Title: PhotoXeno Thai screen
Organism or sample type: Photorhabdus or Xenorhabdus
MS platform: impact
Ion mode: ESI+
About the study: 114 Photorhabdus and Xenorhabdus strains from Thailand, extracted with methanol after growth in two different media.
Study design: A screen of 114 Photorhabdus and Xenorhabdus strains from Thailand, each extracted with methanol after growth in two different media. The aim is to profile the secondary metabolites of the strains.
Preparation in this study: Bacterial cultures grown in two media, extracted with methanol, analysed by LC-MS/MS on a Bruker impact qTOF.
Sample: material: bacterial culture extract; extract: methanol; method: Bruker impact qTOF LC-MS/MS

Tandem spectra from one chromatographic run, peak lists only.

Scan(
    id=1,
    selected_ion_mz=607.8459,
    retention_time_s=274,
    mass_to_charge=np.array([133.060, 213.160, 241.155, 242.158, 312.192, 383.229, 443.741, 479.260, 555.326, 568.333, 568.829, 569.329, 577.339, 577.840, 578.342, 578.843, 590.822, 599.334, 599.835, 600.336, 600.838, 607.847]),
    RelativeIntensity=np.array([3, 4, 21, 2, 12, 2, 2, 2, 3, 4, 4, 2, 40, 24, 8, 2, 3, 100, 58, 21, 6, 40])
)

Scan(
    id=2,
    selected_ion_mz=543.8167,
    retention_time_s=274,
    mass_to_charge=np.array([187.108, 199.144, 227.139, 228.140, 288.154, 298.177, 369.214, 372.240, 379.246, 379.747, 422.241, 491.298, 499.308, 504.307, 513.310, 513.811, 514.311, 535.305, 535.806, 536.308, 536.810, 543.817]),
    RelativeIntensity=np.array([8, 4, 28, 3, 4, 16, 4, 8, 8, 3, 5, 4, 5, 3, 36, 19, 7, 100, 52, 18, 4, 27])
)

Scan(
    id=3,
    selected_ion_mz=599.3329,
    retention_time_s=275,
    mass_to_charge=np.array([129.103, 133.062, 133.133, 199.144, 227.139, 241.154, 298.176, 372.239, 372.740, 379.246, 379.747, 425.245, 479.258, 561.323, 570.332, 570.832, 571.330, 592.325, 592.828, 593.328, 593.828, 599.340]),
    RelativeIntensity=np.array([6, 6, 6, 8, 38, 18, 18, 51, 18, 81, 17, 7, 8, 8, 47, 29, 14, 100, 88, 16, 8, 13])
)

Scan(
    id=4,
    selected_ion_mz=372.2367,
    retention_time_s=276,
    mass_to_charge=np.array([112.086, 130.065, 131.049, 159.092, 173.042, 183.150, 188.071, 205.098, 214.145, 223.158, 225.171, 253.166, 270.193, 271.185, 279.198, 279.699, 280.200, 286.206, 342.714, 363.725, 364.227, 372.238]),
    RelativeIntensity=np.array([3, 1, 2, 6, 5, 2, 7, 2, 2, 3, 3, 2, 2, 2, 28, 9, 2, 2, 4, 5, 2, 100])
)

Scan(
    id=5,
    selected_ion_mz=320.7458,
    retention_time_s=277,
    mass_to_charge=np.array([112.086, 114.091, 129.070, 130.065, 142.086, 146.060, 157.065, 157.134, 159.093, 171.149, 185.129, 185.164, 188.071, 205.097, 213.162, 230.197, 237.832, 243.113, 253.166, 289.119, 298.213, 315.250]),
    RelativeIntensity=np.array([10, 100, 10, 10, 84, 10, 10, 47, 18, 11, 26, 18, 39, 25, 22, 24, 18, 17, 10, 14, 23, 16])
)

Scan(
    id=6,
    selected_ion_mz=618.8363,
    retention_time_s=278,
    mass_to_charge=np.array([229.153, 286.209, 286.705, 298.177, 337.142, 360.192, 379.246, 379.748, 380.250, 380.751, 445.284, 582.833, 588.832, 591.343, 591.851, 607.833, 610.319, 610.830, 613.339, 613.837, 614.345, 615.853]),
    RelativeIntensity=np.array([3, 5, 3, 3, 3, 5, 100, 55, 10, 3, 2, 3, 3, 5, 3, 3, 4, 2, 6, 4, 3, 3])
)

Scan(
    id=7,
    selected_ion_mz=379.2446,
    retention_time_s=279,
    mass_to_charge=np.array([112.086, 115.086, 126.102, 130.065, 159.092, 188.071, 205.097, 230.165, 239.187, 253.166, 256.213, 263.203, 277.693, 284.209, 286.206, 286.707, 287.209, 301.235, 349.722, 362.220, 370.733, 379.246]),
    RelativeIntensity=np.array([2, 1, 4, 1, 6, 7, 3, 3, 2, 1, 2, 1, 1, 2, 30, 9, 2, 1, 2, 1, 2, 100])
)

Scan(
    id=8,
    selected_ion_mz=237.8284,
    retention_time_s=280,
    mass_to_charge=np.array([98.059, 105.069, 112.086, 115.086, 118.065, 126.102, 130.065, 132.080, 146.060, 154.097, 157.108, 158.084, 159.092, 160.095, 174.135, 188.071, 188.151, 189.091, 217.086, 221.160, 225.171, 237.832]),
    RelativeIntensity=np.array([7, 10, 37, 19, 8, 24, 24, 36, 14, 11, 22, 27, 100, 10, 7, 32, 25, 15, 24, 7, 7, 35])
)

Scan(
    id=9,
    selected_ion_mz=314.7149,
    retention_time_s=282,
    mass_to_charge=np.array([95.060, 112.087, 114.091, 115.086, 126.102, 130.065, 142.086, 146.060, 159.092, 170.061, 188.071, 188.150, 205.097, 221.158, 237.831, 238.167, 253.166, 256.214, 263.203, 277.199, 285.713, 314.717]),
    RelativeIntensity=np.array([9, 16, 35, 15, 15, 24, 19, 14, 21, 11, 49, 12, 16, 8, 32, 10, 20, 12, 15, 9, 9, 100])
)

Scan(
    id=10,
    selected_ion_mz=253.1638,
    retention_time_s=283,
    mass_to_charge=np.array([112.086, 115.086, 118.064, 126.102, 130.065, 132.080, 142.065, 144.080, 146.060, 154.097, 159.092, 170.060, 188.071, 188.151, 189.074, 205.097, 221.160, 225.171, 237.831, 238.165, 239.187, 253.166]),
    RelativeIntensity=np.array([33, 27, 11, 41, 88, 19, 10, 10, 31, 10, 64, 35, 100, 38, 11, 10, 27, 10, 58, 24, 13, 12])
)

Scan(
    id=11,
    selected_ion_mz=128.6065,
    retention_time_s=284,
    mass_to_charge=np.array([100.915, 102.046, 102.915, 103.053, 103.083, 104.057, 105.043, 115.053, 116.062, 117.056, 120.023, 127.054]),
    RelativeIntensity=np.array([24, 26, 9, 100, 17, 31, 19, 32, 17, 31, 18, 76])
)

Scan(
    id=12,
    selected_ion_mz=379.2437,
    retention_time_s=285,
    mass_to_charge=np.array([112.086, 115.086, 126.102, 159.092, 188.071, 205.097, 221.158, 230.165, 239.187, 253.166, 256.213, 263.203, 277.694, 284.208, 286.206, 286.707, 287.208, 301.235, 349.721, 362.220, 370.733, 379.246]),
    RelativeIntensity=np.array([2, 1, 3, 5, 6, 2, 1, 3, 1, 1, 2, 1, 1, 1, 28, 8, 1, 1, 2, 1, 1, 100])
)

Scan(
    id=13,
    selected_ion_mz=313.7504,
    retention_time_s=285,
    mass_to_charge=np.array([100.075, 114.090, 115.094, 142.086, 143.089, 150.130, 171.149, 185.165, 186.168, 188.071, 188.176, 189.179, 196.134, 213.160, 214.163, 220.168, 227.176, 241.155, 301.260, 302.263, 305.239, 313.752]),
    RelativeIntensity=np.array([2, 100, 6, 88, 8, 6, 5, 18, 2, 2, 24, 3, 9, 39, 5, 7, 5, 2, 9, 2, 2, 9])
)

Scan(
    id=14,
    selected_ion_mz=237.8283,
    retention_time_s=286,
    mass_to_charge=np.array([97.075, 99.091, 103.053, 105.069, 112.086, 114.102, 115.086, 120.080, 121.083, 126.102, 129.103, 130.065, 130.097, 131.048, 154.097, 159.091, 166.087, 188.151, 221.160, 222.160, 225.172, 229.170]),
    RelativeIntensity=np.array([8, 4, 11, 4, 24, 10, 24, 100, 11, 34, 4, 4, 9, 6, 12, 10, 14, 38, 19, 5, 7, 5])
)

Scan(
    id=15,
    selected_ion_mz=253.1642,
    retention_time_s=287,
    mass_to_charge=np.array([112.086, 115.086, 118.065, 126.102, 130.065, 132.080, 142.065, 144.080, 146.060, 154.097, 159.092, 170.060, 188.071, 188.151, 189.074, 205.097, 221.160, 225.171, 237.831, 238.165, 239.187, 253.166]),
    RelativeIntensity=np.array([34, 25, 10, 40, 88, 17, 9, 9, 27, 9, 60, 30, 100, 37, 11, 11, 31, 9, 73, 31, 12, 11])
)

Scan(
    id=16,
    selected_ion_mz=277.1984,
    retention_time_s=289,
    mass_to_charge=np.array([112.086, 115.086, 120.081, 126.101, 130.064, 131.049, 142.041, 146.059, 159.093, 172.040, 188.070, 192.093, 197.129, 203.086, 204.093, 205.100, 220.089, 221.093, 235.113, 237.830, 256.213, 263.204]),
    RelativeIntensity=np.array([13, 14, 7, 18, 14, 25, 6, 7, 13, 7, 12, 37, 6, 17, 6, 19, 100, 11, 15, 6, 9, 9])
)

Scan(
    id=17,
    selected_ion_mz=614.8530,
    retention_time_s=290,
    mass_to_charge=np.array([133.060, 213.160, 241.155, 242.158, 255.171, 312.192, 313.195, 326.207, 383.229, 562.335, 575.342, 575.837, 584.347, 584.849, 585.350, 585.852, 597.832, 606.342, 606.843, 607.344, 607.846, 614.855]),
    RelativeIntensity=np.array([4, 5, 25, 3, 3, 14, 2, 2, 2, 3, 4, 4, 39, 23, 7, 2, 2, 100, 60, 21, 6, 41])
)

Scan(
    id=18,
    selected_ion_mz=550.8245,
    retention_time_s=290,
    mass_to_charge=np.array([213.159, 227.138, 241.154, 242.158, 312.193, 364.728, 379.243, 400.243, 422.239, 498.302, 506.322, 511.312, 511.812, 520.317, 520.818, 521.321, 542.313, 542.375, 542.814, 543.315, 543.814, 550.826]),
    RelativeIntensity=np.array([4, 3, 33, 5, 13, 2, 4, 3, 5, 2, 3, 7, 4, 35, 24, 6, 100, 3, 59, 20, 4, 25])
)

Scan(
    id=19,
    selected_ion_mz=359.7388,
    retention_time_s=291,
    mass_to_charge=np.array([112.086, 115.088, 120.080, 126.102, 134.026, 157.065, 166.088, 220.090, 225.167, 230.164, 239.187, 253.169, 256.214, 263.204, 277.692, 284.208, 286.206, 286.707, 287.210, 330.217, 351.226, 359.741]),
    RelativeIntensity=np.array([5, 2, 10, 3, 6, 4, 4, 2, 2, 3, 2, 2, 3, 2, 2, 4, 32, 9, 2, 3, 2, 100])
)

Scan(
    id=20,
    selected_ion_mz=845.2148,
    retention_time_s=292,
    mass_to_charge=np.array([97.027, 126.055, 136.061, 137.064, 232.084, 288.181, 348.071, 349.073, 350.075, 410.026, 540.035, 541.039, 633.211, 845.213]),
    RelativeIntensity=np.array([3, 2, 75, 3, 2, 1, 100, 10, 2, 4, 6, 1, 2, 4])
)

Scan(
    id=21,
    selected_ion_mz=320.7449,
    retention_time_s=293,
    mass_to_charge=np.array([114.091, 120.079, 126.103, 129.070, 130.064, 132.080, 133.060, 134.027, 135.028, 142.086, 150.058, 157.135, 159.091, 166.086, 185.129, 188.070, 230.197, 238.165, 249.038, 258.076, 263.200, 286.206]),
    RelativeIntensity=np.array([100, 39, 46, 42, 39, 29, 45, 59, 25, 91, 24, 24, 53, 25, 28, 30, 24, 28, 24, 27, 25, 26])
)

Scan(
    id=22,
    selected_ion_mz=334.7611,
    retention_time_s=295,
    mass_to_charge=np.array([100.075, 114.090, 115.094, 131.129, 142.086, 143.089, 185.165, 186.168, 188.176, 196.134, 213.161, 214.165, 227.176, 230.198, 231.201, 240.182, 294.142, 326.246, 327.248, 334.763]),
    RelativeIntensity=np.array([4, 100, 6, 4, 75, 6, 29, 3, 2, 2, 34, 4, 2, 14, 1, 1, 1, 28, 5, 10])
)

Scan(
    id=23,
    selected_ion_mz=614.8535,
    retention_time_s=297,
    mass_to_charge=np.array([122.027, 128.070, 129.070, 157.065, 170.082, 175.075, 188.092, 250.144, 255.171, 296.096, 326.207, 425.192, 426.195, 584.345, 584.849, 606.342, 606.844, 607.344, 607.845, 612.275, 613.281, 614.855]),
    RelativeIntensity=np.array([17, 27, 13, 12, 49, 23, 63, 20, 14, 13, 15, 100, 29, 42, 20, 95, 44, 23, 13, 37, 15, 39])
)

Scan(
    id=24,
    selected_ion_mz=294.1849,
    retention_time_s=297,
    mass_to_charge=np.array([103.053, 104.999, 112.086, 115.053, 122.026, 128.062, 129.069, 130.072, 131.048, 133.064, 134.068, 157.065, 158.069, 159.091, 175.076, 176.080, 186.092, 188.071, 232.096, 253.166, 270.191, 271.186]),
    RelativeIntensity=np.array([2, 2, 2, 9, 8, 1, 100, 10, 13, 25, 3, 10, 2, 1, 6, 1, 1, 3, 4, 2, 1, 1])
)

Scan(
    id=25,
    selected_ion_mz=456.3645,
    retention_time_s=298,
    mass_to_charge=np.array([114.091, 120.079, 129.100, 134.029, 136.061, 142.086, 143.087, 159.093, 185.164, 213.162, 214.161, 215.105, 227.175, 230.197, 326.245, 327.247, 334.763, 335.266, 343.281, 344.283, 439.334, 456.366]),
    RelativeIntensity=np.array([100, 6, 4, 5, 8, 81, 5, 5, 24, 26, 4, 4, 4, 21, 35, 6, 73, 40, 75, 12, 5, 74])
)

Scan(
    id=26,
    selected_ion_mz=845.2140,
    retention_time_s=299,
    mass_to_charge=np.array([97.027, 126.054, 136.061, 137.064, 144.064, 232.083, 328.025, 348.070, 349.074, 350.075, 410.028, 444.014, 540.037, 541.039, 633.208, 845.215]),
    RelativeIntensity=np.array([3, 2, 83, 4, 1, 2, 1, 100, 12, 2, 6, 2, 7, 1, 2, 4])
)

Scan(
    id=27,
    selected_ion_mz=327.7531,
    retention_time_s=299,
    mass_to_charge=np.array([114.090, 131.048, 142.087, 143.088, 149.059, 152.946, 159.044, 171.149, 176.070, 177.054, 185.166, 190.083, 213.161, 215.106, 230.197, 232.133, 233.137, 250.145, 251.146, 307.164, 312.228, 326.246]),
    RelativeIntensity=np.array([100, 10, 72, 9, 10, 17, 24, 35, 16, 10, 47, 10, 38, 38, 28, 54, 9, 100, 16, 21, 16, 30])
)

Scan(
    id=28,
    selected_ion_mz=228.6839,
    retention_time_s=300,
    mass_to_charge=np.array([112.083, 113.963, 114.103, 115.054, 118.062, 129.070, 131.049, 134.096, 145.931, 151.122, 152.092, 152.108, 161.010, 162.090, 167.082, 171.059, 175.085, 188.100, 196.010, 203.029, 207.147, 227.156]),
    RelativeIntensity=np.array([26, 26, 34, 35, 24, 29, 29, 100, 22, 35, 28, 36, 22, 96, 39, 22, 32, 22, 34, 23, 22, 31])
)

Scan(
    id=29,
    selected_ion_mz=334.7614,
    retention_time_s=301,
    mass_to_charge=np.array([100.075, 114.091, 115.094, 131.129, 142.086, 143.089, 185.165, 186.168, 188.176, 196.134, 213.161, 214.164, 227.176, 230.198, 231.201, 240.182, 241.155, 294.229, 301.260, 326.246, 327.249, 334.763]),
    RelativeIntensity=np.array([5, 100, 6, 5, 88, 6, 44, 4, 3, 2, 51, 6, 2, 17, 2, 2, 1, 1, 1, 47, 9, 17])
)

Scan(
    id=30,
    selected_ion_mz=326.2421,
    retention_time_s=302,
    mass_to_charge=np.array([103.053, 114.091, 126.102, 130.066, 132.082, 133.065, 134.977, 142.086, 146.059, 147.043, 149.061, 152.946, 157.064, 159.045, 173.062, 176.071, 190.086, 196.096, 215.106, 216.108, 232.132, 250.144]),
    RelativeIntensity=np.array([25, 100, 38, 24, 28, 25, 43, 37, 23, 24, 23, 71, 22, 87, 27, 21, 26, 25, 65, 21, 75, 35])
)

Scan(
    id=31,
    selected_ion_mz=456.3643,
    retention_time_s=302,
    mass_to_charge=np.array([104.054, 114.091, 116.068, 120.079, 126.102, 129.101, 136.060, 142.085, 144.066, 155.116, 157.063, 159.091, 175.052, 183.150, 229.154, 230.195, 286.206, 334.762, 343.282, 379.243, 400.256, 456.366]),
    RelativeIntensity=np.array([24, 83, 31, 35, 30, 26, 37, 100, 27, 25, 26, 33, 36, 23, 46, 23, 23, 42, 51, 39, 25, 84])
)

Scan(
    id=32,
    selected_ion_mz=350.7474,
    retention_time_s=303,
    mass_to_charge=np.array([100.075, 100.111, 114.090, 115.093, 118.068, 120.080, 128.107, 142.086, 143.090, 144.065, 157.066, 185.165, 213.161, 214.161, 217.138, 230.197, 245.139, 262.169, 326.244, 327.246, 343.281, 350.749]),
    RelativeIntensity=np.array([8, 7, 100, 6, 25, 13, 7, 90, 11, 6, 8, 40, 47, 10, 11, 12, 12, 19, 47, 7, 19, 21])
)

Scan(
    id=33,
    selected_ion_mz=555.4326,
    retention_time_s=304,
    mass_to_charge=np.array([129.066, 130.049, 131.045, 141.069, 144.066, 145.062, 173.042, 173.092, 177.033, 179.048, 183.080, 209.006, 210.012, 213.161, 229.080, 233.061, 247.110, 265.035, 306.075, 308.082, 411.107, 540.149]),
    RelativeIntensity=np.array([6, 14, 27, 7, 6, 7, 84, 5, 100, 7, 5, 5, 6, 5, 5, 19, 5, 16, 17, 6, 7, 6])
)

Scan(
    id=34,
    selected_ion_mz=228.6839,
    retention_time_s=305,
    mass_to_charge=np.array([95.084, 96.961, 103.073, 105.033, 110.083, 110.096, 112.087, 117.068, 119.094, 121.027, 123.114, 124.079, 131.047, 140.105, 145.932, 150.056, 155.070, 155.083, 181.098, 203.086, 211.073, 216.148]),
    RelativeIntensity=np.array([29, 33, 27, 29, 31, 31, 29, 32, 31, 100, 30, 39, 45, 29, 36, 28, 55, 75, 40, 31, 27, 36])
)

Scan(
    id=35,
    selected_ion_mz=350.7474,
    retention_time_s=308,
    mass_to_charge=np.array([104.052, 114.090, 117.069, 118.068, 119.071, 138.066, 142.085, 173.042, 185.165, 213.162, 217.137, 230.199, 245.132, 249.134, 294.136, 326.248, 336.651, 337.152, 337.651, 343.282, 344.285, 350.750]),
    RelativeIntensity=np.array([12, 39, 25, 100, 6, 6, 36, 13, 7, 12, 28, 8, 12, 7, 11, 9, 70, 32, 8, 54, 10, 16])
)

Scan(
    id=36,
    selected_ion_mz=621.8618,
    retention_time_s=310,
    mass_to_charge=np.array([134.027, 205.099, 235.080, 255.171, 318.181, 319.185, 326.208, 397.244, 429.257, 470.726, 569.338, 582.846, 591.354, 591.856, 592.358, 592.857, 604.829, 613.349, 613.849, 614.352, 614.854, 621.864]),
    RelativeIntensity=np.array([6, 6, 4, 30, 14, 6, 17, 5, 5, 4, 5, 6, 44, 21, 12, 6, 4, 100, 61, 25, 9, 57])
)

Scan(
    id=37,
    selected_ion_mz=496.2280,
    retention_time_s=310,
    mass_to_charge=np.array([326.245, 335.693, 336.192, 336.652, 337.149, 340.261, 341.772, 342.273, 342.775, 343.281, 345.165, 357.294, 379.244, 379.748, 414.281, 419.771, 435.771, 449.192, 456.365, 464.792, 478.217, 496.234]),
    RelativeIntensity=np.array([3, 6, 4, 5, 3, 4, 100, 30, 7, 8, 5, 3, 10, 6, 3, 4, 5, 8, 4, 3, 8, 7])
)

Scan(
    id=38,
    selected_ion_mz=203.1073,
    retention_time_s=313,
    mass_to_charge=np.array([95.083, 106.064, 107.069, 109.100, 115.052, 116.058, 117.057, 118.064, 119.070, 120.079, 121.076, 127.053, 128.062, 129.070, 131.048, 135.091, 136.094, 141.069, 146.060, 150.053, 153.069, 155.059]),
    RelativeIntensity=np.array([6, 40, 8, 4, 10, 3, 15, 100, 8, 3, 3, 5, 9, 7, 3, 59, 5, 3, 3, 4, 3, 4])
)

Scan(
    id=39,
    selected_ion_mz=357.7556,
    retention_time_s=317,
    mass_to_charge=np.array([99.043, 100.111, 114.091, 115.093, 118.068, 122.063, 128.107, 133.085, 134.027, 142.086, 144.077, 156.102, 166.090, 177.112, 185.165, 199.180, 213.160, 227.175, 262.170, 340.261, 343.280, 357.757]),
    RelativeIntensity=np.array([7, 100, 62, 10, 46, 8, 20, 29, 13, 46, 23, 18, 16, 10, 22, 7, 23, 11, 11, 15, 18, 23])
)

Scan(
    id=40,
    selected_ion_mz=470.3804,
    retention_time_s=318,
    mass_to_charge=np.array([97.028, 114.090, 120.079, 126.055, 130.065, 136.062, 143.086, 144.067, 149.063, 157.063, 158.069, 159.044, 213.087, 245.112, 341.773, 342.210, 344.228, 359.190, 379.244, 388.214, 406.227, 467.238]),
    RelativeIntensity=np.array([89, 32, 28, 29, 33, 58, 27, 28, 37, 100, 33, 31, 63, 63, 36, 36, 36, 28, 41, 49, 54, 36])
)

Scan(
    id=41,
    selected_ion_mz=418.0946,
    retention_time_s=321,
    mass_to_charge=np.array([96.044, 97.027, 123.115, 126.055, 130.063, 136.061, 137.067, 144.066, 146.062, 149.024, 159.093, 165.102, 188.071, 193.097, 201.054, 215.105, 235.119, 285.074, 317.048, 318.201, 326.716, 415.238]),
    RelativeIntensity=np.array([13, 10, 10, 15, 14, 100, 11, 24, 9, 44, 14, 14, 28, 14, 18, 9, 17, 10, 25, 12, 20, 12])
)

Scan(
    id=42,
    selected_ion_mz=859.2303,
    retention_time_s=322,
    mass_to_charge=np.array([97.027, 126.055, 136.061, 137.064, 232.083, 348.070, 349.073, 350.075, 410.026, 540.035, 541.038, 647.225, 859.229]),
    RelativeIntensity=np.array([2, 1, 71, 4, 1, 100, 11, 2, 4, 8, 1, 2, 7])
)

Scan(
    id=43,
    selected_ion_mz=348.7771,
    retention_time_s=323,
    mass_to_charge=np.array([100.111, 101.114, 114.091, 115.094, 117.069, 126.102, 128.107, 142.086, 156.102, 172.109, 185.165, 199.181, 213.164, 227.176, 230.198, 241.192, 244.214, 340.262, 343.283, 344.285, 347.208, 348.780]),
    RelativeIntensity=np.array([100, 6, 40, 3, 4, 4, 29, 34, 18, 5, 7, 13, 5, 15, 8, 5, 5, 10, 32, 7, 23, 11])
)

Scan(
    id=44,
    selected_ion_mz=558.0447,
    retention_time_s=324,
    mass_to_charge=np.array([96.043, 97.028, 130.050, 131.043, 136.062, 144.065, 173.042, 174.044, 177.033, 178.033, 179.050, 209.007, 233.061, 265.035, 288.069, 306.078, 308.076, 326.240, 339.055, 348.070, 379.246, 411.103]),
    RelativeIntensity=np.array([7, 18, 19, 13, 60, 8, 69, 9, 100, 12, 14, 7, 11, 23, 10, 11, 9, 7, 7, 21, 12, 9])
)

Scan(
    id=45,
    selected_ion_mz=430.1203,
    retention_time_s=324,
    mass_to_charge=np.array([96.043, 97.027, 98.059, 99.043, 109.028, 123.116, 126.054, 127.058, 136.061, 137.064, 144.065, 145.069, 224.164, 236.165, 237.167, 266.175, 284.186, 302.197, 346.037, 348.071, 349.074, 410.027]),
    RelativeIntensity=np.array([16, 7, 3, 2, 2, 9, 42, 2, 100, 5, 58, 3, 7, 12, 2, 3, 14, 10, 4, 86, 9, 2])
)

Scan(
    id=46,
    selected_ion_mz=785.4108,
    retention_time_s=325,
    mass_to_charge=np.array([97.027, 133.087, 136.062, 177.091, 240.139, 322.160, 326.207, 348.071, 349.073, 350.076, 393.262, 401.986, 410.024, 425.194, 444.121, 540.041, 618.321, 619.334, 620.328, 714.505, 724.443, 785.412]),
    RelativeIntensity=np.array([3, 8, 69, 3, 3, 3, 4, 77, 6, 3, 3, 5, 6, 4, 3, 4, 5, 4, 8, 3, 3, 100])
)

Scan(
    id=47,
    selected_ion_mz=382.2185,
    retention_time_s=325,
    mass_to_charge=np.array([114.091, 131.128, 133.086, 134.027, 142.086, 143.090, 144.077, 185.165, 186.169, 188.176, 196.133, 199.058, 213.162, 214.163, 230.197, 278.220, 312.233, 326.244, 327.247, 329.267, 379.246, 379.747]),
    RelativeIntensity=np.array([48, 5, 11, 8, 60, 5, 6, 62, 7, 5, 4, 7, 67, 6, 5, 12, 8, 100, 13, 24, 13, 5])
)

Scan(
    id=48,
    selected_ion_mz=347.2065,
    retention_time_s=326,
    mass_to_charge=np.array([100.075, 100.111, 101.114, 114.091, 115.094, 128.106, 129.110, 131.129, 142.086, 143.089, 156.102, 157.104, 185.166, 199.180, 213.164, 227.176, 228.181, 230.197, 241.192, 244.213, 340.264, 343.282]),
    RelativeIntensity=np.array([2, 100, 7, 64, 4, 50, 4, 4, 26, 2, 17, 1, 5, 7, 4, 11, 1, 6, 2, 3, 4, 6])
)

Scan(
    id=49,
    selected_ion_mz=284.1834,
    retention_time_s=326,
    mass_to_charge=np.array([109.074, 114.102, 115.052, 117.069, 119.076, 129.069, 155.060, 173.060, 174.064, 190.078, 191.086, 192.093, 193.099, 201.055, 202.077, 203.086, 204.093, 205.103, 220.089, 221.090, 230.152, 235.114]),
    RelativeIntensity=np.array([9, 17, 14, 27, 8, 9, 8, 56, 7, 7, 60, 86, 17, 23, 27, 26, 9, 20, 100, 16, 16, 9])
)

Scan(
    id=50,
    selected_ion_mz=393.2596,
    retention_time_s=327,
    mass_to_charge=np.array([98.069, 112.085, 132.080, 143.088, 149.021, 159.092, 188.072, 214.165, 215.109, 229.084, 231.115, 235.153, 243.175, 253.160, 299.215, 299.718, 300.207, 371.240, 374.150, 385.245, 391.227, 393.257]),
    RelativeIntensity=np.array([16, 15, 17, 19, 22, 23, 27, 15, 15, 21, 18, 14, 20, 13, 100, 37, 16, 16, 22, 18, 14, 84])
)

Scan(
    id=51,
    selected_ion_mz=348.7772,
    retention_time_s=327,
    mass_to_charge=np.array([100.111, 101.114, 114.090, 115.094, 128.106, 129.109, 142.086, 156.102, 185.165, 199.180, 213.160, 213.197, 227.177, 228.182, 230.197, 241.192, 244.213, 326.245, 340.261, 341.264, 343.281, 348.779]),
    RelativeIntensity=np.array([100, 6, 42, 3, 36, 3, 38, 26, 20, 13, 20, 3, 15, 3, 4, 4, 11, 12, 20, 4, 12, 23])
)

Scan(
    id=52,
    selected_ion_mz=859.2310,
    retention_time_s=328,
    mass_to_charge=np.array([97.027, 126.055, 136.061, 137.064, 232.083, 348.071, 349.074, 350.075, 410.027, 540.036, 541.039, 647.226, 859.230]),
    RelativeIntensity=np.array([2, 1, 71, 4, 1, 100, 11, 1, 4, 7, 1, 2, 5])
)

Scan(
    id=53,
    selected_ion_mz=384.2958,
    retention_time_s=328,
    mass_to_charge=np.array([100.112, 102.066, 111.072, 114.091, 124.080, 133.085, 134.027, 134.088, 142.086, 146.094, 155.099, 177.112, 185.165, 213.160, 214.164, 230.198, 278.221, 326.244, 327.248, 343.280, 348.780, 349.280]),
    RelativeIntensity=np.array([8, 56, 9, 32, 36, 100, 8, 9, 45, 9, 26, 32, 51, 59, 8, 8, 11, 53, 10, 10, 24, 9])
)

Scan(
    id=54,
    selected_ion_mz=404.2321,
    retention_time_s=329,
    mass_to_charge=np.array([99.043, 100.050, 111.043, 122.064, 123.078, 129.054, 131.069, 133.085, 134.088, 144.077, 155.070, 157.065, 166.090, 173.080, 175.096, 177.112, 188.105, 219.123, 241.138, 263.150, 400.198, 400.249]),
    RelativeIntensity=np.array([19, 11, 15, 23, 7, 13, 15, 100, 10, 26, 15, 37, 13, 7, 12, 27, 10, 13, 8, 8, 10, 8])
)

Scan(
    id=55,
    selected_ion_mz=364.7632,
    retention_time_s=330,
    mass_to_charge=np.array([100.111, 114.092, 118.068, 120.065, 128.106, 130.062, 132.102, 133.084, 134.026, 142.087, 150.066, 156.101, 173.043, 199.182, 227.177, 232.132, 241.191, 343.282, 354.274, 357.298, 361.220, 364.764]),
    RelativeIntensity=np.array([100, 13, 48, 5, 30, 5, 5, 5, 24, 23, 20, 18, 12, 11, 17, 5, 6, 7, 6, 18, 7, 17])
)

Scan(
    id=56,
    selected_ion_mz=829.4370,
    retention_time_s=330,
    mass_to_charge=np.array([97.029, 120.079, 126.058, 133.084, 134.026, 136.062, 155.069, 177.113, 186.088, 227.099, 348.070, 349.073, 386.048, 403.709, 444.220, 448.184, 457.701, 494.320, 540.034, 591.284, 672.722, 829.434]),
    RelativeIntensity=np.array([3, 3, 2, 7, 3, 32, 2, 4, 3, 2, 18, 8, 3, 3, 3, 2, 2, 3, 3, 2, 2, 100])
)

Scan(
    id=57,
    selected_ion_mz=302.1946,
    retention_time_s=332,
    mass_to_charge=np.array([103.053, 104.051, 105.069, 107.048, 128.066, 129.070, 130.065, 131.048, 133.032, 157.065, 159.045, 159.090, 164.072, 173.061, 177.055, 187.111, 188.070, 201.055, 215.107, 220.107, 241.084, 244.118]),
    RelativeIntensity=np.array([100, 50, 59, 47, 58, 71, 89, 43, 46, 53, 95, 47, 53, 95, 89, 50, 62, 60, 73, 45, 74, 46])
)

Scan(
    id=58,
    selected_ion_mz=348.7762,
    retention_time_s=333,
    mass_to_charge=np.array([100.075, 100.111, 101.114, 114.091, 128.107, 130.049, 131.128, 142.086, 143.089, 156.102, 185.165, 199.180, 213.160, 227.178, 228.180, 244.213, 326.244, 338.683, 340.260, 341.265, 343.282, 348.779]),
    RelativeIntensity=np.array([2, 100, 7, 25, 13, 4, 3, 23, 2, 11, 14, 8, 12, 9, 2, 6, 2, 2, 17, 3, 3, 14])
)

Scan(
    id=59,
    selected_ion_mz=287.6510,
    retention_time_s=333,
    mass_to_charge=np.array([111.091, 120.084, 126.084, 128.118, 141.089, 150.095, 159.044, 170.140, 173.060, 174.063, 201.055, 202.058, 215.107, 222.125, 225.055, 227.034, 243.066, 258.113, 264.145, 267.066, 281.172, 285.076]),
    RelativeIntensity=np.array([2, 42, 3, 4, 36, 11, 8, 3, 56, 8, 100, 12, 7, 4, 2, 5, 5, 2, 4, 3, 8, 8])
)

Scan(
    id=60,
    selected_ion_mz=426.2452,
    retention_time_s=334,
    mass_to_charge=np.array([96.043, 97.028, 99.043, 111.044, 122.064, 123.116, 126.055, 133.085, 136.061, 137.063, 144.066, 145.068, 166.092, 177.113, 224.165, 236.164, 284.186, 302.197, 336.215, 348.070, 349.075, 379.245]),
    RelativeIntensity=np.array([17, 7, 6, 4, 6, 6, 41, 24, 100, 5, 52, 3, 6, 7, 8, 14, 12, 8, 5, 78, 7, 5])
)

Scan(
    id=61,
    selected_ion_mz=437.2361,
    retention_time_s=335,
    mass_to_charge=np.array([99.043, 111.042, 126.056, 133.085, 136.062, 144.067, 166.073, 166.090, 177.112, 230.114, 230.151, 252.130, 274.140, 284.187, 296.154, 302.197, 318.169, 348.072, 379.239, 391.193, 435.248, 435.298]),
    RelativeIntensity=np.array([23, 31, 28, 100, 82, 55, 20, 18, 25, 19, 23, 20, 13, 14, 13, 27, 15, 62, 13, 17, 12, 12])
)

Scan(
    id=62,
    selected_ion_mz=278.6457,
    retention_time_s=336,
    mass_to_charge=np.array([115.055, 117.070, 120.080, 134.027, 157.064, 163.049, 173.059, 190.077, 191.085, 192.094, 193.097, 201.056, 202.078, 203.086, 204.091, 205.102, 219.081, 220.089, 221.092, 222.121, 229.097, 235.112]),
    RelativeIntensity=np.array([6, 5, 58, 6, 5, 7, 6, 6, 9, 37, 7, 5, 4, 12, 6, 15, 6, 100, 16, 5, 8, 21])
)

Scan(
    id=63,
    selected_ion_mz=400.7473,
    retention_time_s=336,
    mass_to_charge=np.array([102.065, 109.075, 112.086, 132.065, 133.086, 134.027, 141.089, 150.094, 155.100, 159.091, 168.112, 188.070, 196.109, 205.098, 213.135, 232.133, 250.145, 251.171, 307.211, 307.713, 379.241, 400.752]),
    RelativeIntensity=np.array([3, 6, 4, 12, 12, 7, 6, 3, 5, 11, 4, 14, 6, 5, 5, 3, 8, 9, 45, 14, 4, 100])
)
